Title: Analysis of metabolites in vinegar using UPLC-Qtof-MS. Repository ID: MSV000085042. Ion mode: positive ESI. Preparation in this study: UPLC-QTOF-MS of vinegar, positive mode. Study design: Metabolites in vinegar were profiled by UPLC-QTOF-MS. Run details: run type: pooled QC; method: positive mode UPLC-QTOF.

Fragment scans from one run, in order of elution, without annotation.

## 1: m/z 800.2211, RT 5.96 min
mz_values = np.array([344.081, 359.091, 512.136, 513.114, 527.150, 534.060, 534.120, 549.116, 618.178, 620.113, 632.152, 632.169, 632.194, 654.164, 666.131, 666.169, 666.192, 680.185, 786.213, 800.228])
intensity_values = np.array([8, 7, 34, 11, 61, 11, 52, 38, 4, 20, 9, 12, 9, 36, 6, 12, 14, 100, 16, 16])

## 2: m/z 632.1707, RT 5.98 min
mz_values = np.array([191.042, 296.074, 344.074, 344.093, 359.095, 366.059, 381.067, 441.078, 452.070, 512.129, 632.168])
intensity_values = np.array([20, 18, 14, 12, 33, 21, 7, 7, 9, 100, 35])

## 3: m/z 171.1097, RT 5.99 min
mz_values = np.array([68.050, 69.053, 83.060, 84.063, 85.076, 95.059, 96.065, 97.071, 98.078, 109.075, 110.079, 125.089, 126.073])
intensity_values = np.array([5, 5, 22, 10, 5, 13, 87, 100, 17, 6, 35, 20, 5])

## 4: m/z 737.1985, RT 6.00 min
mz_values = np.array([191.038, 344.072, 464.139, 486.122, 497.120, 617.171, 737.206])
intensity_values = np.array([14, 16, 24, 5, 75, 100, 75])

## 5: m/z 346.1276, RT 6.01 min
mz_values = np.array([56.047, 84.078, 84.082, 98.984, 112.073, 126.091, 162.090, 163.069, 168.074, 182.097, 184.082, 191.040, 199.124, 200.038, 200.122, 213.128, 265.182])
intensity_values = np.array([4, 8, 7, 100, 5, 8, 8, 6, 8, 8, 10, 6, 6, 16, 11, 22, 7])

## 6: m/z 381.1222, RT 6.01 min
mz_values = np.array([128.955, 176.037, 181.981, 186.046, 191.042, 196.009, 217.094, 219.071, 234.086, 243.070, 261.082, 335.071])
intensity_values = np.array([15, 13, 7, 9, 5, 9, 9, 9, 10, 11, 100, 5])

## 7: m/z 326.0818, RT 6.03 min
mz_values = np.array([62.981, 104.991, 117.985, 131.999, 143.051, 144.002, 144.041, 162.012, 164.029, 171.095, 206.039, 290.129, 308.153])
intensity_values = np.array([5, 6, 29, 9, 8, 17, 5, 54, 7, 7, 100, 12, 5])

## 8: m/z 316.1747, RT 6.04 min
mz_values = np.array([85.027, 109.064, 127.076, 137.062, 142.056, 143.029, 144.101, 155.068, 171.998, 239.108, 267.020, 283.051, 298.161, 301.058])
intensity_values = np.array([29, 15, 5, 17, 5, 10, 7, 6, 8, 6, 20, 100, 6, 12])

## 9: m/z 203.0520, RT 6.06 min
mz_values = np.array([70.064, 97.075, 98.059, 113.070, 116.069, 125.071, 143.081, 186.085])
intensity_values = np.array([100, 11, 7, 12, 4, 7, 6, 8])

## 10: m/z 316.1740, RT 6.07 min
mz_values = np.array([81.070, 85.027, 109.064, 127.079, 137.061, 141.981, 155.070, 196.094, 211.098, 267.024, 282.053, 283.051])
intensity_values = np.array([6, 29, 9, 11, 15, 6, 4, 6, 7, 13, 8, 100])

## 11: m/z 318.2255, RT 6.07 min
mz_values = np.array([70.064, 84.083, 85.027, 109.075, 112.087, 120.003, 128.954, 130.086, 147.022, 181.977, 190.103, 191.039, 283.047, 285.050, 316.119])
intensity_values = np.array([32, 18, 7, 10, 5, 11, 30, 28, 23, 7, 100, 47, 90, 8, 34])

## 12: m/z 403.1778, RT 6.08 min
mz_values = np.array([95.047, 110.072, 130.053, 156.079, 194.086, 287.149, 289.138, 349.154, 367.168])
intensity_values = np.array([6, 48, 21, 23, 9, 42, 42, 69, 100])

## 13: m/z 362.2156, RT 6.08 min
mz_values = np.array([60.081, 70.063, 85.028, 87.030, 95.083, 119.086, 129.063, 137.096, 144.104, 145.051, 147.077, 154.043, 155.108, 165.087, 183.096, 196.054, 200.046, 298.084, 326.073, 344.103])
intensity_values = np.array([16, 5, 100, 8, 6, 20, 7, 45, 8, 16, 10, 25, 8, 11, 16, 9, 12, 7, 6, 12])

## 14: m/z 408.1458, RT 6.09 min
mz_values = np.array([123.082, 184.058, 206.036, 208.089, 253.118, 288.104, 408.145])
intensity_values = np.array([7, 4, 18, 14, 35, 100, 93])

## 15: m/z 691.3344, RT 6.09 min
mz_values = np.array([691.232, 691.247, 691.295, 691.308, 691.335, 691.364])
intensity_values = np.array([10, 3, 20, 3, 100, 31])

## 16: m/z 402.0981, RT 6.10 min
mz_values = np.array([196.081, 213.029, 229.121, 241.184])
intensity_values = np.array([19, 100, 62, 43])

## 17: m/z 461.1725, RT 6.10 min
mz_values = np.array([85.099, 104.108, 149.022, 221.015, 258.109, 280.096, 329.164, 341.124, 415.141, 434.230])
intensity_values = np.array([5, 20, 43, 7, 36, 100, 9, 18, 30, 73])

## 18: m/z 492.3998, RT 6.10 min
mz_values = np.array([149.028, 171.062, 280.093, 467.146])
intensity_values = np.array([11, 8, 5, 100])

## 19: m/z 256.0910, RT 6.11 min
mz_values = np.array([70.065, 96.064, 97.071, 109.076, 124.056, 125.071, 126.100, 153.068, 166.099, 167.120, 212.098, 238.119])
intensity_values = np.array([16, 25, 12, 100, 5, 9, 19, 10, 11, 5, 24, 26])

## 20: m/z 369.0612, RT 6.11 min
mz_values = np.array([84.044, 156.077, 170.004, 183.982, 291.056])
intensity_values = np.array([25, 46, 24, 100, 94])

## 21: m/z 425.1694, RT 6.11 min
mz_values = np.array([130.097, 168.069, 191.038, 224.102, 241.129, 246.017, 265.108, 279.106, 283.126, 305.125, 306.121, 324.121, 348.032, 348.040, 349.153, 365.195, 366.036, 367.160, 425.166])
intensity_values = np.array([10, 6, 6, 13, 17, 60, 18, 11, 8, 100, 86, 12, 13, 13, 8, 13, 47, 28, 28])

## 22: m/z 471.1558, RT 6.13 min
mz_values = np.array([104.105, 132.059, 214.059, 221.019, 258.105, 280.093])
intensity_values = np.array([13, 7, 18, 46, 5, 100])

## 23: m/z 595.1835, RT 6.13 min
mz_values = np.array([104.106, 221.020, 280.092, 537.200])
intensity_values = np.array([5, 11, 100, 13])

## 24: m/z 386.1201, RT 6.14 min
mz_values = np.array([86.097, 166.062, 184.071, 196.071, 209.002, 228.972, 255.069, 258.112, 266.094, 266.988, 309.042, 324.981, 326.994, 368.113, 386.119])
intensity_values = np.array([11, 5, 11, 5, 15, 4, 6, 9, 17, 6, 39, 8, 36, 100, 9])

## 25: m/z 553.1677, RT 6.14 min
mz_values = np.array([104.106, 236.991, 258.110, 280.094, 296.068, 433.130])
intensity_values = np.array([13, 10, 18, 19, 100, 4])

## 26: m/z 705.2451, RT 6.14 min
mz_values = np.array([104.106, 280.094, 448.147, 456.075, 537.198, 545.159, 705.246])
intensity_values = np.array([7, 43, 92, 9, 77, 7, 100])

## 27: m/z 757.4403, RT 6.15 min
mz_values = np.array([104.104, 280.094, 280.109, 281.105, 477.164, 537.197, 537.219, 537.237, 734.269, 734.297, 734.329, 757.452])
intensity_values = np.array([1, 6, 1, 1, 2, 13, 5, 1, 12, 2, 2, 100])

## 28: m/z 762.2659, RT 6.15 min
mz_values = np.array([104.104, 220.066, 221.024, 280.095, 280.111, 505.175, 507.098, 537.203, 744.556, 757.458, 762.258])
intensity_values = np.array([14, 11, 7, 21, 10, 100, 7, 44, 21, 60, 10])

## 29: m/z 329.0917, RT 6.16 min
mz_values = np.array([85.028, 98.984, 110.071, 156.076, 167.058, 174.019])
intensity_values = np.array([7, 72, 43, 100, 4, 19])

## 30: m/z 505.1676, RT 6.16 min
mz_values = np.array([104.106, 188.993, 221.019, 248.066, 280.093])
intensity_values = np.array([9, 7, 27, 45, 100])

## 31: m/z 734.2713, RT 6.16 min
mz_values = np.array([280.093, 477.171, 537.199, 545.163, 734.281])
intensity_values = np.array([26, 18, 100, 5, 33])

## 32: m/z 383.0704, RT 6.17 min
mz_values = np.array([86.094, 168.976, 182.080, 293.081, 323.999, 349.151])
intensity_values = np.array([9, 5, 13, 4, 100, 10])

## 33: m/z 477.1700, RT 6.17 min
mz_values = np.array([104.106, 221.018, 280.094])
intensity_values = np.array([13, 36, 100])

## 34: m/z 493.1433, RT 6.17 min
mz_values = np.array([104.106, 220.067, 221.019, 236.993, 280.095, 296.066])
intensity_values = np.array([18, 12, 30, 26, 100, 79])

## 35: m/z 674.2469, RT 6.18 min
mz_values = np.array([280.094, 477.171])
intensity_values = np.array([83, 100])

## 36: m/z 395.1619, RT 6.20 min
mz_values = np.array([153.061, 177.062, 181.062, 198.088, 220.067])
intensity_values = np.array([23, 9, 10, 18, 100])

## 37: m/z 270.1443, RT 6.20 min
mz_values = np.array([70.064, 86.058, 98.020, 110.069, 127.091, 140.029, 143.031, 170.095, 180.097])
intensity_values = np.array([30, 7, 13, 5, 6, 46, 100, 8, 14])

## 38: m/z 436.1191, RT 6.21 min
mz_values = np.array([109.072, 168.112, 198.090, 212.102, 272.088, 290.162, 296.141, 296.149, 302.095, 326.098, 340.137, 356.099, 356.134, 374.137, 392.132, 436.117])
intensity_values = np.array([14, 64, 11, 6, 13, 25, 12, 7, 7, 13, 7, 7, 5, 11, 100, 17])

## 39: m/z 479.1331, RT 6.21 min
mz_values = np.array([109.080, 162.014, 220.067, 282.063, 307.133, 315.152, 359.088, 374.118, 392.114, 392.128, 392.151, 417.157, 417.181, 435.180])
intensity_values = np.array([8, 37, 100, 30, 9, 5, 57, 21, 8, 12, 5, 5, 8, 8])

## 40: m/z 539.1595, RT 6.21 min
mz_values = np.array([147.067, 148.062, 162.010, 220.067, 220.084, 221.019, 280.097, 281.054, 282.054, 284.057, 344.019, 418.037, 419.115])
intensity_values = np.array([15, 6, 8, 22, 7, 17, 100, 28, 24, 8, 18, 30, 34])
